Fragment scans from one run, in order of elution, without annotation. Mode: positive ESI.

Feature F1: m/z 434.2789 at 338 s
strong (>30%): 107.088 121.100 177.165 237.184 297.206 357.226
medium (5-30%): 79.052 81.066 147.114 149.136 175.152 178.170 195.176 217.195 235.199 295.232 298.218 317.215 355.247 358.234 377.225 418.290

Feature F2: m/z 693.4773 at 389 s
strong (>30%): 693.474
medium (5-30%): 89.060 105.042 127.038 133.086 144.076 157.114 187.151 261.221 291.224 321.231 487.669 566.350 575.327 637.326 690.526
weak (<5%): 161.134 247.202 289.194 577.360 690.398 690.436

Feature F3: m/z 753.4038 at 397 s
strong (>30%): 751.421 753.402
medium (5-30%): 89.061 133.087 325.272 453.299 511.346 513.323 573.348 574.344 631.391 633.370 634.372 693.382 694.398 749.470 750.403 750.465 751.478
weak (<5%): 121.102 692.399 694.347

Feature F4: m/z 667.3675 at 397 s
strong (>30%): 667.367
medium (5-30%): 133.087 325.275 367.260 487.307 547.326 548.321 605.374 606.364 607.345 608.349 664.454 665.386
weak (<5%): 89.060 161.134 221.144 307.266 425.313 545.336 663.427 664.368 664.392

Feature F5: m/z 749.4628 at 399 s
strong (>30%): 693.380 749.467
medium (5-30%): 89.061 133.087 157.102 177.117 221.139 227.201 241.195 311.270 371.296 511.323 513.322 573.341 608.436 611.375 633.361 634.365 691.401 694.379 746.443 746.470

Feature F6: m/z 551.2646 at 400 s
strong (>30%): 551.268
medium (5-30%): 89.059 144.080 166.087 193.106 227.200 255.231 407.214 421.209 431.277 435.219 436.224 449.234 523.263 524.283 549.342
weak (<5%): 265.173 287.180 406.215 451.247 493.285 495.267

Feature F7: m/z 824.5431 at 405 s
strong (>30%): 824.542
weak (<5%): 255.234 256.237 595.333 820.583 821.594

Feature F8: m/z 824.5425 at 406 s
strong (>30%): 824.543
weak (<5%): 255.234 256.236 257.241 595.332 820.592 821.595

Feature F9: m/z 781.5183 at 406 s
strong (>30%): 779.514
medium (5-30%): 781.519

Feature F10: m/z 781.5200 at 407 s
strong (>30%): 779.513
medium (5-30%): 781.518

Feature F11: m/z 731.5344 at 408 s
strong (>30%): 255.233
medium (5-30%): 133.086 256.237 713.507 731.536
weak (<5%): 89.060

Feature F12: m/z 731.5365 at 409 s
strong (>30%): 255.233
medium (5-30%): 133.085 256.236 713.507 731.537
weak (<5%): 89.061 177.113

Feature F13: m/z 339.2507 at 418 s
strong (>30%): 339.249
medium (5-30%): 94.966 124.050 145.030 256.728 337.262
weak (<5%): 76.037 133.106 179.142 189.088 240.111 241.098 268.292 304.814 337.305

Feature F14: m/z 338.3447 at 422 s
strong (>30%): 338.341
medium (5-30%): 81.074 93.068 97.105 99.080 109.106 114.093 135.116 179.179 193.127 195.173 224.209 237.186 247.159 255.110 265.166 268.303 296.258 315.146 336.304
weak (<5%): 279.195

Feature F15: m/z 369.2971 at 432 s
strong (>30%): 369.297
medium (5-30%): 82.075 121.085 121.110 123.044 132.103 145.035 149.092 179.153 193.062 217.085 305.942 331.255 333.270 352.317 357.837 367.330

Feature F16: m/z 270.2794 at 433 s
strong (>30%): 270.282
medium (5-30%): 186.187 195.101 214.216 228.231 229.103 229.229
weak (<5%): 151.115

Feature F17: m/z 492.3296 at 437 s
strong (>30%): 283.264
medium (5-30%): 89.061 117.093 133.086 144.076 164.111 166.085 177.110 221.228 282.818 284.266 309.201 362.226 435.311 489.318
weak (<5%): 166.036 241.845 249.120 283.311 307.206 339.304 402.238

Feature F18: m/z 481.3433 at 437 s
strong (>30%): 283.264
medium (5-30%): 89.060 133.083 177.114 221.147 284.266 393.353 411.369
weak (<5%): 80.055 95.085 126.104 137.133 191.178 205.196 222.154 242.206 284.193 285.282 286.269 394.354 453.356 463.347

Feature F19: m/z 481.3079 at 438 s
strong (>30%): 283.264 481.308
medium (5-30%): 87.045 89.060 95.084 105.068 133.082 149.134 155.102 163.150 177.111 177.164 199.133 203.178 229.194 239.237 245.229 284.263 393.351 394.349 411.364 453.385

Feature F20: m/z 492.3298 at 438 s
strong (>30%): 283.263
medium (5-30%): 89.058 148.131 177.120 284.265 296.205 333.192 435.300
weak (<5%): 86.103 127.147 133.084 155.099 161.101 165.088 193.062 200.022 255.239 325.211 338.746 357.265 435.211 465.397

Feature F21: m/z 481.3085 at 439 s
strong (>30%): 283.266 481.308
medium (5-30%): 89.061 133.089 161.131 177.114 199.133 227.197 284.270 394.344 412.371 454.377 479.330
weak (<5%): 149.136 157.080 199.165 215.176 257.229 393.341 439.343 453.385 479.281

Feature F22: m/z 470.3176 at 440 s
strong (>30%): 283.268 284.264
medium (5-30%): 79.053 85.102 89.061 95.085 98.982 123.120 125.118 130.064 133.085 144.050 166.090 188.067 188.103 307.277 333.191 351.165 351.205 412.324 437.223 470.322

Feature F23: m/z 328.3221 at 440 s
strong (>30%): 328.324
medium (5-30%): 81.069 133.104 137.130 148.093 149.136 162.137 173.059 186.224 226.070 259.108 282.280 310.309 311.299 312.287 312.326 326.171 326.380

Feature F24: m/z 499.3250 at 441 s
strong (>30%): 499.328
medium (5-30%): 81.068 121.102 124.079 131.089 173.109 206.204 214.145 219.138 239.150 259.243 261.263 283.272 320.295 325.294 369.914 381.293 409.354 410.363 427.077 441.332 497.345

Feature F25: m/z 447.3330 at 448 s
strong (>30%): 283.264 284.268
medium (5-30%): 183.175
weak (<5%): 98.986 219.105 445.318

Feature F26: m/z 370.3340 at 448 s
strong (>30%): 132.104
medium (5-30%): 85.066 86.096 106.067 133.107 149.062 156.096 171.116 235.042 245.083 246.144 316.973 352.323

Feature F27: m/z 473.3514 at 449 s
strong (>30%): 283.262 471.334
medium (5-30%): 96.088 125.095 136.124 151.149 173.098 198.830 206.200 209.917 253.077 263.182 284.266 297.252 353.310 357.260 367.706 435.715 453.328 467.838 470.330 471.534

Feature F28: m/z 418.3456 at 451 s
strong (>30%): 400.332
medium (5-30%): 107.049 119.085 137.061 163.071 177.091 283.258 373.347 396.097 401.332 402.347 415.280
weak (<5%): 142.940 150.064 178.160 191.112 222.086 227.202 323.175 377.294 399.288 399.333

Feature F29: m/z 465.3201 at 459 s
strong (>30%): 465.323
medium (5-30%): 110.102 139.075 155.008 165.090 168.084 175.112 176.116 177.114 191.162 227.104 269.767 281.052 285.158 289.313 290.977 335.173 346.287 355.170 372.092 378.365 399.328

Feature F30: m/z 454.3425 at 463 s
strong (>30%): 454.342
medium (5-30%): 109.102 123.116 127.113 129.070 150.133 157.102 176.139 179.179 211.157 214.159 233.142 240.074 252.181 253.197 255.212 269.222 295.244 303.202 368.406 408.334 439.313

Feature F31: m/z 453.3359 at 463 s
strong (>30%): 453.330
medium (5-30%): 83.086 85.101 98.985 116.997 136.120 141.093 141.165 159.120 161.134 191.182 207.114 229.188 269.232 284.250 305.051 390.097 405.343 421.310 435.343 437.412 451.307

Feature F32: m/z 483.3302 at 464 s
strong (>30%): 481.349 483.329
medium (5-30%): 87.049 98.987 117.093 133.087 144.097 168.139 244.214 257.179 263.207 265.218 303.000 311.261 317.299 320.950 325.054 327.226 355.991 423.363 441.228 465.250

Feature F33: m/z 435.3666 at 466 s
strong (>30%): 98.984
medium (5-30%): 81.071 87.044 116.994 151.074 414.351 415.357 416.348 433.363
weak (<5%): 121.056 150.067 152.089 156.089 163.079 196.026 205.198 215.006 243.035 359.300 377.309 415.169 426.850

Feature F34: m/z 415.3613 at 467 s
strong (>30%): 151.076
medium (5-30%): 97.101 121.101 123.081 135.080 152.081 191.103 413.334
weak (<5%): 95.086 107.076 119.076 129.066 139.150 141.170 155.181 158.105 177.085 187.147 192.102 195.217 263.272 413.300

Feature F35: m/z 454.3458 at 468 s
strong (>30%): 454.345
medium (5-30%): 98.985 121.066 133.105 165.098 191.180 203.102 204.181 215.181 229.187 230.190 247.146 253.199 255.209 267.220 347.250 397.341 421.315 422.312 439.327 440.336 452.525

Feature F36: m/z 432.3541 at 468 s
strong (>30%): 98.985 151.077 414.346
medium (5-30%): 90.063 97.103 99.118 119.084 147.109 150.066 163.095 191.083 205.151 222.127 240.146 267.172 283.267 301.978 427.057 430.293 430.323 430.386 432.359

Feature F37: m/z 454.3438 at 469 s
strong (>30%): 454.344
medium (5-30%): 161.131 255.211 301.183 421.310
weak (<5%): 143.085 145.099 147.118 159.118 171.116 184.122 211.148 229.197 253.192 256.212 283.170 284.172 343.224 393.326 422.315 439.322 440.322

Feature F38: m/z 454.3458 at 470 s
strong (>30%): 454.344
medium (5-30%): 133.102 255.211 256.214 301.180 421.308 439.319
weak (<5%): 109.103 131.086 147.119 159.116 160.124 171.118 185.135 237.148 237.166 285.259 343.224 351.307 375.304 403.294 440.340

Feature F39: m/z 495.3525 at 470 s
strong (>30%): 311.295
medium (5-30%): 87.043 89.060 133.085 134.087 177.110 199.127 312.299
weak (<5%): 143.109 221.136 313.299

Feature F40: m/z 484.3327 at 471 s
strong (>30%): 311.295
medium (5-30%): 83.087 89.060 117.090 131.074 173.159 175.133 177.112 185.134 231.194 232.129 267.271 312.295 313.309
weak (<5%): 95.086 97.100 98.102 113.103 155.104 202.115 311.246 442.344

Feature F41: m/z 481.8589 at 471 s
strong (>30%): 311.291
medium (5-30%): 85.090 89.059 95.088 99.117 109.099 117.096 166.091 173.156 175.134 176.089 177.107 214.157 255.234 260.113 281.978 312.305 372.767 376.206 463.390 479.338 480.294

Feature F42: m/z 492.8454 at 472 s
strong (>30%): 311.294
medium (5-30%): 133.089 177.113 312.294
weak (<5%): 86.102 87.041 89.061 177.138 195.092 267.273 311.250

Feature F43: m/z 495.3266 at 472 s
strong (>30%): 311.293 495.323
medium (5-30%): 89.060 98.984 124.083 133.084 137.131 177.110 312.299 313.302 493.346
weak (<5%): 91.066 129.091 159.066 221.138 233.225 261.133 283.172 316.193 327.201 353.206 354.216

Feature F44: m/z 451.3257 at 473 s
strong (>30%): 89.061 133.087 311.296
medium (5-30%): 87.043 95.087 97.103 109.107 111.116 113.134 146.040 163.095 171.116 175.152 177.115 183.171 267.263 284.168 312.303 415.119
weak (<5%): 178.117 184.177 191.179

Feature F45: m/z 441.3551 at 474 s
strong (>30%): 441.359
medium (5-30%): 205.197 311.297 312.294 425.340
weak (<5%): 82.073 93.067 95.086 99.119 111.116 149.129 151.084 175.146 205.157 247.133 313.068 321.246 373.360 426.339 437.494 438.521 439.329

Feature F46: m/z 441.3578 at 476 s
strong (>30%): 441.354
medium (5-30%): 79.060 81.069 85.103 87.031 87.047 113.040 167.183 175.080 205.960 215.181 221.223 229.197 267.274 293.201 311.301 312.296 421.165 423.333 438.520
weak (<5%): 123.116 368.813

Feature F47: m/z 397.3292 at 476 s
strong (>30%): 397.327
medium (5-30%): 89.062 175.133 186.145 245.157 285.221 341.204 395.370

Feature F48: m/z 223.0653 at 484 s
strong (>30%): 223.064
medium (5-30%): 95.087 140.145 141.936 156.988 177.966 182.956 193.142 201.971 205.112 207.035 209.014

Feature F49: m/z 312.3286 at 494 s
strong (>30%): 312.324
medium (5-30%): 85.105 141.129 182.887 310.303

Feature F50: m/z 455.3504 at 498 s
strong (>30%): 255.213 436.420 437.341 438.346 455.346
medium (5-30%): 97.099 115.119 123.118 129.072 141.090 147.118 151.146 169.101 201.164 223.151 243.215 256.090 283.171 421.309 437.417 439.316 453.344

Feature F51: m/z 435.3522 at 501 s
strong (>30%): 98.984
medium (5-30%): 116.994 267.165 433.368
weak (<5%): 227.202 232.219 270.242 423.662 433.304

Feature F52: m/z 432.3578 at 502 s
strong (>30%): 98.983 191.107
medium (5-30%): 83.084 109.100 116.997 150.063 151.076 152.075 164.085 165.089 167.950 173.097 184.071 184.124 192.110 193.082 214.988 239.173 331.047 390.933 415.289 432.358

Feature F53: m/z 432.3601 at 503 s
strong (>30%): 98.984 151.074 164.081 191.107 432.359
medium (5-30%): 123.116 135.080 147.068 152.083 163.113 164.116 165.086 173.096 174.132 189.091 191.084 192.112 203.113 207.107 232.143 267.169 414.349

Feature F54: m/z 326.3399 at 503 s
strong (>30%): 326.342
medium (5-30%): 132.100 284.293
weak (<5%): 83.084 149.133 164.067 175.147 193.045 238.113 269.222 285.306

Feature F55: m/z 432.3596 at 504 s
strong (>30%): 164.082 191.107 432.359
medium (5-30%): 98.985 135.081 151.077 152.083 189.092 192.111 414.355
weak (<5%): 95.086 150.070 153.056 173.095 190.097 203.108 415.368

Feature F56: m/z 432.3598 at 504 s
strong (>30%): 98.985 164.083 191.107 432.361
medium (5-30%): 83.085 95.087 151.074 152.081 165.093 177.090 189.090 190.094 192.114 203.105 414.359
weak (<5%): 96.946 123.118 136.087 149.060 153.054 295.298 415.354

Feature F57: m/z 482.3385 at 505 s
strong (>30%): 482.343
medium (5-30%): 86.098 98.986 101.060 128.060 147.114 159.118 164.152 173.137 186.141 219.136 255.207 281.247 344.046 378.320 393.276 421.308 437.339 467.276 467.318 480.385 480.545

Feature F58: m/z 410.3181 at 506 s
strong (>30%): 151.075 410.321
medium (5-30%): 81.068 83.085 87.042 101.063 111.046 111.120 150.067 152.086 153.123 163.145 175.072 189.094 191.109 203.175 212.150 273.104 273.181 275.270 306.281 408.190

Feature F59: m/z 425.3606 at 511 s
strong (>30%): 425.365
medium (5-30%): 87.043 109.098 180.064 225.176 232.995 261.243 319.310 333.091 380.319 381.339 395.087 423.461
weak (<5%): 285.823

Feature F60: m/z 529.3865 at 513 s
strong (>30%): 117.090 175.133
medium (5-30%): 108.085 115.077 118.094 137.107 146.113 164.080 175.106 227.210 231.209 233.170 234.181 277.223 291.222 292.242 319.154 327.194 407.194 467.396 481.829 527.387

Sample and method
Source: Homo sapiens
Instrument: maXis impact HD
Sample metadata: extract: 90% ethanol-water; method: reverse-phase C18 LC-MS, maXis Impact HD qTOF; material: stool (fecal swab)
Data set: American Gut Phase 1 - Metabolomics
MassIVE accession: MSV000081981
